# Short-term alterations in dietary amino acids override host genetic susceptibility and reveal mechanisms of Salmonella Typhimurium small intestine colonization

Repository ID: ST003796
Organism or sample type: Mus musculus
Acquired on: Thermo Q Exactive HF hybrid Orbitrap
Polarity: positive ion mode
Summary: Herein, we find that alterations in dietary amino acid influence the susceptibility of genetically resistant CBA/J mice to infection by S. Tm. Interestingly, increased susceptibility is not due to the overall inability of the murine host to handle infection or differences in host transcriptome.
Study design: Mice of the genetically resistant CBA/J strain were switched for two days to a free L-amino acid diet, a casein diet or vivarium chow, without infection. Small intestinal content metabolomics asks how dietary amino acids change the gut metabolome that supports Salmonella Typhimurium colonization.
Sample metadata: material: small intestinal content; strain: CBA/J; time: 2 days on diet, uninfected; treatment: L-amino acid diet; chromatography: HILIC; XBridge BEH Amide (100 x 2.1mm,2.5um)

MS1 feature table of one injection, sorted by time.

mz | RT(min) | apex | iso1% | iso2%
158.0925 | 6.13 | 2.7e6 | 8 | -
350.1209 | 6.14 | 3.7e6 | 16 | -
174.1126 | 6.14 | 2.7e6 | - | -
614.2908 | 6.14 | 1.2e6 | 28 | 8
423.2212 | 6.14 | 6.3e5 | - | -
533.2331 | 6.14 | 5.2e5 | - | -
417.1743 | 6.14 | 5.1e5 | 18 | -
583.3062 | 6.14 | 4.6e5 | - | -
389.1317 | 6.14 | 2.1e6 | 14 | -
495.2965 | 6.14 | 5.1e5 | 35 | -
282.1422 | 6.14 | 4.9e5 | - | -
158.0925 | 6.14 | 2.4e6 | - | -
494.8116 | 6.14 | 1.1e6 | - | -
311.1212 | 6.15 | 2.2e6 | 15 | -
347.0947 | 6.15 | 9.9e5 | 13 | -
244.0791 | 6.15 | 4.7e5 | 14 | 52
245.0744 | 6.15 | 3.0e6 | 8 | -
182.0790 | 6.15 | 7.3e5 | - | -
226.0450 | 6.15 | 4.5e5 | - | -
74.0964 | 6.16 | 3.2e6 | - | -
138.0550 | 6.16 | 1.6e6 | - | -
162.0502 | 6.16 | 1.3e6 | 4 | -
196.1809 | 6.16 | 7.7e5 | - | -
105.0369 | 6.16 | 6.1e5 | - | -
122.0634 | 6.16 | 7.3e5 | - | -
193.1510 | 6.17 | 1.3e6 | - | -
90.9769 | 6.17 | 7.7e5 | - | -
245.1496 | 6.17 | 1.2e6 | - | -
196.0945 | 6.17 | 5.9e5 | - | -
173.1733 | 6.18 | 6.8e5 | 9 | -
209.0897 | 6.18 | 1.0e6 | - | -
251.1365 | 6.18 | 5.5e5 | 17 | -
793.4654 | 6.18 | 5.0e5 | 45 | -
165.1314 | 6.19 | 1.7e6 | - | -
162.1125 | 6.19 | 3.8e6 | 8 | -
188.1111 | 6.19 | 3.1e6 | 8 | -
209.0897 | 6.19 | 1.3e6 | 9 | -
170.1628 | 6.19 | 9.6e5 | - | -
793.9670 | 6.21 | 4.9e5 | - | -
70.0652 | 6.21 | 1.6e6 | - | -
499.9715 | 6.22 | 5.5e5 | 13 | -
431.9841 | 6.22 | 6.1e5 | - | -
126.0219 | 6.23 | 1.4e6 | - | -
296.0093 | 6.24 | 2.1e6 | 9 | -
293.1218 | 6.24 | 6.6e5 | 16 | -
228.0219 | 6.24 | 8.5e5 | - | -
363.9965 | 6.24 | 6.2e5 | 11 | -
566.8885 | 6.25 | 3.7e6 | 9 | 4
702.8631 | 6.25 | 2.7e6 | 11 | 5
906.8253 | 6.25 | 9.4e5 | 17 | 5
974.8126 | 6.25 | 8.6e5 | 18 | -
411.1137 | 6.25 | 4.5e5 | 23 | -
634.8757 | 6.25 | 3.0e6 | 11 | 5
169.9859 | 6.25 | 2.8e6 | 4 | -
770.8504 | 6.25 | 2.1e6 | - | -
117.0741 | 6.25 | 1.5e6 | - | -
838.8378 | 6.25 | 1.4e6 | - | -
736.8567 | 6.25 | 5.1e5 | 13 | -
74.0964 | 6.26 | 2.4e6 | - | -
804.8440 | 6.26 | 5.0e5 | 12 | -
372.1028 | 6.27 | 1.2e6 | 18 | -
373.9479 | 6.28 | 1.0e6 | 6 | -
509.9230 | 6.28 | 6.3e5 | 8 | 5
440.0902 | 6.28 | 4.9e5 | - | -
577.9103 | 6.28 | 4.7e5 | - | -
148.0039 | 6.28 | 2.0e6 | - | -
305.9605 | 6.28 | 1.9e6 | - | -
441.9354 | 6.28 | 7.5e5 | 8 | 6
237.9732 | 6.29 | 1.3e6 | - | -
141.0659 | 6.29 | 5.8e5 | - | -
154.0951 | 6.30 | 6.6e5 | - | -
225.1459 | 6.31 | 8.7e5 | 10 | -
215.1391 | 6.31 | 5.9e5 | 11 | -
270.1560 | 6.32 | 1.4e6 | 12 | -
154.0951 | 6.32 | 8.5e5 | 6 | -
184.0945 | 6.33 | 6.9e5 | - | -
132.1132 | 6.34 | 5.8e5 | 5 | -
890.4200 | 6.34 | 4.7e5 | 89 | -
219.1340 | 6.35 | 5.6e5 | - | -
868.4380 | 6.35 | 1.4e6 | 93 | -
879.4290 | 6.35 | 8.0e5 | 105 | -
74.0964 | 6.36 | 3.0e6 | - | -
241.1546 | 6.37 | 3.1e6 | - | -
160.0969 | 6.37 | 6.1e5 | 10 | -
494.8116 | 6.37 | 5.0e5 | - | -
857.4472 | 6.38 | 2.7e6 | 93 | -
757.3700 | 6.38 | 6.4e5 | 31 | 8
695.3781 | 6.39 | 5.7e5 | - | -
267.1339 | 6.39 | 2.6e6 | - | -
205.0684 | 6.39 | 2.7e6 | - | -
200.1394 | 6.39 | 6.3e5 | 10 | -
286.1761 | 6.40 | 6.8e5 | 14 | -
241.1547 | 6.41 | 3.3e6 | - | -
203.0527 | 6.41 | 1.7e6 | - | -
494.8116 | 6.41 | 5.6e5 | - | -
74.0964 | 6.42 | 3.3e6 | - | -
494.8114 | 6.43 | 6.1e5 | - | -
494.8115 | 6.45 | 6.2e5 | - | -
213.1233 | 6.46 | 8.8e5 | - | -
389.1317 | 6.46 | 2.6e6 | 18 | -
162.1125 | 6.46 | 3.7e6 | 8 | -
497.1335 | 6.46 | 7.8e5 | 23 | -
367.1436 | 6.47 | 1.9e6 | 24 | 6
277.0893 | 6.47 | 8.9e5 | 13 | -
381.0503 | 6.47 | 7.0e5 | 20 | -
302.1110 | 6.47 | 1.2e6 | 13 | -
280.1291 | 6.47 | 9.2e5 | 16 | -
409.2055 | 6.47 | 6.2e5 | - | -
272.1603 | 6.47 | 5.8e5 | - | -
312.1528 | 6.48 | 2.1e6 | - | -
282.1423 | 6.48 | 2.1e6 | 12 | -
294.1423 | 6.48 | 8.0e5 | 14 | -
266.1597 | 6.48 | 1.1e6 | 14 | -
290.1709 | 6.48 | 1.0e6 | - | -
383.1157 | 6.49 | 1.9e6 | - | -
316.1866 | 6.49 | 8.6e5 | 12 | -
747.4031 | 6.49 | 5.4e5 | 49 | -
285.1015 | 6.49 | 2.3e6 | - | -
260.1605 | 6.49 | 1.3e6 | - | -
769.3851 | 6.49 | 8.4e5 | 44 | 14
349.1392 | 6.49 | 6.0e5 | 23 | -
519.1155 | 6.49 | 5.6e5 | 23 | -
339.1638 | 6.49 | 3.5e6 | 12 | -
345.2130 | 6.49 | 6.9e5 | 16 | -
666.3429 | 6.49 | 5.6e5 | 33 | -
244.0791 | 6.49 | 5.5e5 | - | -
153.1584 | 6.50 | 3.4e6 | - | -
233.1496 | 6.50 | 9.9e5 | 11 | -
322.1760 | 6.50 | 6.9e5 | 12 | -
381.2106 | 6.50 | 5.5e5 | 22 | -
209.1033 | 6.50 | 4.6e5 | - | -
488.2713 | 6.50 | 4.4e5 | 27 | -
303.0709 | 6.50 | 1.7e6 | 16 | -
317.1818 | 6.50 | 1.2e6 | - | -
242.0957 | 6.50 | 6.6e5 | - | -
243.1339 | 6.50 | 6.0e5 | 16 | -
311.1316 | 6.52 | 1.3e6 | 7 | -
261.1444 | 6.52 | 1.3e6 | - | -
331.1973 | 6.52 | 1.2e6 | 17 | -
118.0862 | 6.52 | 1.1e6 | - | -
353.1793 | 6.52 | 9.4e5 | - | -
639.3709 | 6.52 | 8.4e5 | 32 | -
214.1298 | 6.52 | 3.4e6 | 8 | -
143.0816 | 6.52 | 1.4e6 | - | -
295.1288 | 6.52 | 1.3e6 | 15 | -
592.3064 | 6.52 | 1.1e6 | 25 | -
570.3244 | 6.52 | 8.4e5 | 27 | -
661.3529 | 6.52 | 7.6e5 | 38 | -
413.1236 | 6.52 | 6.4e5 | - | -
482.2583 | 6.52 | 5.8e5 | - | -
283.1263 | 6.52 | 5.8e5 | 14 | -
244.1114 | 6.53 | 2.2e6 | - | -
366.0948 | 6.53 | 4.6e5 | - | -
198.0973 | 6.53 | 5.5e5 | - | -
442.1695 | 6.54 | 6.8e5 | 21 | -
246.1448 | 6.54 | 2.8e6 | 11 | -
365.1794 | 6.54 | 6.1e5 | - | -
245.1496 | 6.55 | 1.7e6 | 12 | 18
420.1875 | 6.55 | 5.5e5 | 24 | -
154.1618 | 6.55 | 4.6e5 | - | -
199.1078 | 6.55 | 5.4e5 | - | -
147.1208 | 6.55 | 4.5e5 | - | -
95.0606 | 6.56 | 8.2e5 | - | -
326.1684 | 6.56 | 8.0e5 | 16 | -
156.0325 | 6.56 | 1.4e6 | - | -
144.1020 | 6.57 | 5.7e5 | - | -
494.8115 | 6.58 | 7.2e5 | - | -
304.1865 | 6.58 | 7.4e5 | 18 | -
460.2763 | 6.59 | 5.2e5 | 24 | -
156.0325 | 6.59 | 1.9e6 | - | -
637.8660 | 6.60 | 2.7e6 | 64 | -
208.1809 | 6.60 | 2.5e6 | 14 | -
430.2659 | 6.61 | 5.6e5 | - | -
687.4032 | 6.61 | 1.9e6 | 32 | 10
178.0145 | 6.61 | 4.8e5 | - | -
494.2584 | 6.62 | 2.5e6 | 23 | -
367.1950 | 6.62 | 9.7e5 | 22 | -
173.0921 | 6.62 | 9.2e5 | - | -
648.8569 | 6.62 | 9.1e5 | 76 | -
452.2477 | 6.62 | 7.7e5 | - | -
239.1138 | 6.62 | 6.6e5 | - | -
241.1158 | 6.62 | 9.4e5 | 11 | -
494.8116 | 6.62 | 7.0e5 | - | -
225.1458 | 6.62 | 4.9e5 | - | -
379.1949 | 6.62 | 4.4e5 | 17 | -
345.2131 | 6.63 | 7.4e5 | - | -
266.0747 | 6.63 | 4.5e5 | - | -
354.1633 | 6.63 | 4.5e5 | - | -
324.1527 | 6.64 | 6.5e5 | - | -
472.2765 | 6.64 | 2.0e6 | 27 | 8
226.0710 | 6.64 | 5.9e5 | - | -
271.1400 | 6.65 | 2.0e6 | 16 | -
740.4316 | 6.65 | 1.5e6 | 73 | -
312.1527 | 6.65 | 1.2e6 | 14 | -
332.1814 | 6.65 | 8.5e5 | - | -
1004.0562 | 6.65 | 5.1e5 | - | -
253.1183 | 6.66 | 1.6e6 | - | -
723.4005 | 6.66 | 4.5e5 | 29 | -
1003.0532 | 6.67 | 9.4e5 | 108 | -
346.1971 | 6.67 | 8.2e5 | 18 | -
